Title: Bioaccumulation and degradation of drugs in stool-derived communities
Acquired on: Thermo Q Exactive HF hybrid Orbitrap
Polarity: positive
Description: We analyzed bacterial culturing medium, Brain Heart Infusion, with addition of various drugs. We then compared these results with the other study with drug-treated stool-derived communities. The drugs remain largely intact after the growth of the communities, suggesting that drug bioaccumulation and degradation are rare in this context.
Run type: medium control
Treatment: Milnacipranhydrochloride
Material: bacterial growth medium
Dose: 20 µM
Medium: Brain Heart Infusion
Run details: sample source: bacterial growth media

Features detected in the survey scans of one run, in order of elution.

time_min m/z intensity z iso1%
2.48 245.161 2.1e6 - -
2.48 681.322 2.1e6 1 38
2.48 354.200 1.6e6 - -
2.48 74.097 1.6e6 - -
2.48 187.108 1.6e6 - -
2.48 245.124 1.4e6 - -
2.48 141.066 1.3e6 - -
2.48 310.174 1.3e6 - -
2.48 328.139 1.2e6 - -
2.48 122.064 9.5e5 - -
2.48 183.113 8.9e5 - -
2.48 224.176 7.3e5 - -
2.48 74.931 6.8e5 - -
2.48 720.391 6.7e5 - -
2.48 105.037 6.3e5 - -
2.48 446.261 6.2e5 - -
2.48 296.158 6.2e5 - -
2.48 156.077 6.1e5 - -
2.48 316.150 4.5e5 - -
2.48 468.244 4.1e5 - -
2.48 251.137 3.8e5 - -
2.49 225.121 3.2e6 - -
2.49 551.300 1.8e6 2 47
2.49 243.134 1.7e6 1 12
2.49 89.071 9.8e5 - -
2.49 562.792 5.6e5 - -
2.49 588.303 4.8e5 - -
2.49 194.022 4.2e5 - -
2.49 708.381 1.5e6 1 31
2.49 247.103 1.5e6 - -
2.49 573.282 1.3e6 2 44
2.49 525.267 1.3e6 1 28
2.49 181.058 8.8e5 - -
2.49 134.113 7.3e5 - -
2.49 165.014 4.8e5 - -
2.50 124.087 1.3e6 - -
2.50 730.363 1.3e6 - -
2.50 350.121 6.9e5 - -
2.50 259.103 6.3e5 - -
2.50 245.090 6.3e5 - -
2.50 383.078 6.2e5 - -
2.50 798.350 5.0e5 - -
2.50 146.165 3.8e5 - -
2.51 381.026 1.6e6 - -
2.51 547.249 1.3e6 1 26
2.51 607.275 1.2e6 2 80
2.51 315.090 1.0e6 - -
2.51 641.270 8.8e5 2 51
2.51 267.072 6.8e5 - -
2.51 335.059 5.2e5 - -
2.51 675.262 5.1e5 - -
2.51 709.258 4.1e5 - -
2.51 498.901 4.6e6 1 8
2.51 362.020 4.3e6 1 12
2.51 245.051 3.1e6 - -
2.51 294.032 2.7e6 - -
2.51 313.038 2.1e6 - -
2.51 634.876 1.7e6 1 11
2.51 236.072 1.3e6 - -
2.51 702.864 1.2e6 - -
2.51 136.076 1.2e6 - -
2.51 430.007 1.2e6 - -
2.51 437.086 1.0e6 - -
2.51 165.055 9.8e5 - -
2.51 770.851 8.8e5 - -
2.51 569.231 6.2e5 - -
2.51 215.127 5.9e5 - -
2.51 236.112 5.6e5 - -
2.51 497.995 5.5e5 - -
2.51 449.013 5.3e5 - -
2.51 703.303 5.2e5 - -
2.51 201.087 5.2e5 - -
2.51 773.936 4.6e5 - -
2.51 565.983 4.2e5 - -
2.51 455.225 4.1e5 - -
2.52 501.988 3.2e6 - -
2.52 566.889 2.8e6 1 12
2.52 569.975 1.8e6 1 13
2.52 637.962 1.2e6 - -
2.52 170.100 1.0e6 - -
2.52 705.950 9.0e5 - -
2.52 573.061 8.1e5 - -
2.52 505.074 7.3e5 - -
2.52 523.212 6.9e5 - -
2.52 838.839 6.9e5 - -
2.52 369.099 6.0e5 - -
2.52 641.048 4.4e5 - -
2.52 203.077 4.2e5 - -
2.52 274.027 3.6e5 - -
2.53 146.118 4.5e6 1 5
2.53 126.137 3.4e6 - -
2.53 185.115 1.7e6 - -
2.53 176.066 1.2e6 - -
2.53 80.131 6.8e5 - -
2.53 206.040 6.7e5 - -
2.53 132.003 6.1e5 - -
2.53 541.168 5.2e5 - -
2.53 105.043 4.3e5 - -
2.53 96.081 3.6e5 - -
2.53 369.062 1.6e6 - -
2.53 513.951 1.3e6 - -
2.53 399.235 9.4e5 - -
2.53 437.050 8.0e5 - -
2.53 519.186 7.3e5 - -
2.53 345.101 6.9e5 - -
2.53 263.098 6.0e5 - -
2.53 449.050 5.9e5 - -
2.53 338.119 5.8e5 - -
2.53 338.169 5.5e5 - -
2.53 218.152 5.4e5 - -
2.53 589.147 5.4e5 - -
2.53 398.128 5.1e5 - -
2.53 351.997 4.8e5 - -
2.53 431.984 4.2e5 - -
2.53 416.139 4.2e5 - -
2.53 413.088 3.9e5 - -
2.54 301.075 3.2e6 - -
2.54 377.976 2.5e6 - -
2.54 445.964 1.9e6 - -
2.54 180.074 1.5e6 - -
2.54 521.160 1.1e6 - -
2.54 216.022 1.1e6 - -
2.54 376.187 9.8e5 - -
2.54 313.075 9.0e5 - -
2.54 284.009 8.2e5 - -
2.54 104.067 7.7e5 - -
2.54 363.997 6.9e5 - -
2.54 381.062 6.5e5 - -
2.54 331.086 6.1e5 - -
2.54 394.158 5.8e5 - -
2.54 581.938 5.7e5 - -
2.54 424.217 5.4e5 - -
2.54 513.232 5.3e5 - -
2.54 265.059 4.3e5 - -
2.54 343.049 3.8e5 - -
2.55 148.035 4.4e6 - -
2.55 228.022 3.0e6 - -
2.55 296.009 2.2e6 - -
2.55 499.178 2.1e6 1 23
2.55 255.132 1.9e6 - -
2.55 497.204 1.8e6 1 27
2.55 277.114 1.2e6 - -
2.55 316.187 1.1e6 - -
2.55 491.250 9.9e5 - -
2.55 274.176 7.9e5 - -
2.55 467.175 5.4e5 - -
2.55 275.062 5.2e5 - -
2.55 290.109 4.6e5 - -
2.55 528.303 4.0e5 - -
2.55 475.223 2.8e6 1 24
2.55 221.096 2.0e6 - -
2.55 311.059 1.9e6 - -
2.55 167.082 1.9e6 - -
2.55 360.213 1.5e6 - -
2.55 272.160 1.5e6 - -
2.55 279.134 1.4e6 - -
2.55 249.085 1.2e6 - -
2.55 225.035 1.1e6 - -
2.55 393.026 1.1e6 - -
2.55 318.202 1.1e6 - -
2.55 372.177 9.9e5 - -
2.55 445.193 9.5e5 - -
2.55 380.143 9.1e5 - -
2.55 402.235 8.2e5 - -
2.55 326.169 7.7e5 - -
2.55 382.195 7.1e5 - -
2.55 173.092 7.1e5 - -
2.55 555.245 7.1e5 - -
2.55 271.040 7.0e5 - -
2.55 296.158 6.9e5 - -
2.55 536.270 6.6e5 - -
2.55 379.047 6.5e5 - -
2.55 340.185 6.4e5 - -
2.55 552.216 6.2e5 - -
2.55 215.040 6.0e5 - -
2.55 330.140 5.9e5 - -
2.55 299.059 5.7e5 - -
2.55 374.228 5.6e5 - -
2.55 434.246 5.4e5 - -
2.55 80.050 5.1e5 - -
2.55 252.096 5.1e5 - -
2.55 384.113 5.1e5 - -
2.55 373.159 4.8e5 - -
2.55 375.188 4.3e5 - -
2.55 304.124 4.0e5 - -
2.55 393.211 3.9e5 - -
2.55 402.124 3.9e5 - -
2.56 184.094 3.3e6 - -
2.56 325.038 3.0e6 - -
2.56 247.080 2.4e6 - -
2.56 227.103 2.3e6 - -
2.56 84.081 1.5e6 - -
2.56 358.161 1.5e6 - -
2.56 501.220 1.2e6 1 32
2.56 514.288 1.1e6 - -
2.56 593.254 8.1e5 - -
2.56 523.201 7.6e5 1 29
2.56 105.068 6.2e5 - -
2.56 143.118 5.5e5 - -
2.56 318.149 5.1e5 - -
